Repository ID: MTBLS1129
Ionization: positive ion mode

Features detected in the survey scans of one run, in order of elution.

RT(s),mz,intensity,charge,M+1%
41,282.119,5.0e3,-,-
41,208.062,5.1e3,-,-
41,265.020,3.1e3,-,-
41,236.992,1.3e4,-,-
41,232.013,5.1e3,-,-
41,257.063,3.7e3,-,-
41,158.154,3.3e3,-,-
41,182.985,2.8e3,-,-
42,273.038,8.5e3,-,-
42,136.061,6.1e3,-,-
42,167.996,3.0e3,-,-
42,328.081,3.0e3,-,-
42,273.041,8.4e3,-,-
42,227.035,6.5e3,-,-
42,241.156,6.4e3,-,-
42,229.031,2.6e3,-,-
42,255.003,4.6e3,-,-
43,165.048,3.4e3,-,-
45,231.910,2.7e3,-,-
45,236.070,1.3e4,-,-
45,151.036,2.8e3,-,-
45,258.130,3.1e3,-,-
45,272.933,2.5e3,-,-
46,220.023,8.9e3,-,-
46,203.183,6.6e3,-,-
46,239.969,2.8e3,-,-
46,173.000,3.7e3,-,-
47,255.003,4.3e3,-,-
47,274.968,3.1e3,-,-
47,216.086,2.6e3,-,-
48,325.921,2.8e3,-,-
48,206.048,1.1e4,1,8
48,357.081,3.3e3,-,-
48,236.073,1.3e4,-,-
49,126.989,2.9e3,-,-
50,258.130,4.7e3,-,-
50,181.025,7.4e3,-,-
50,397.003,3.0e3,1,32
50,277.032,2.6e3,-,-
50,239.969,2.6e3,-,-
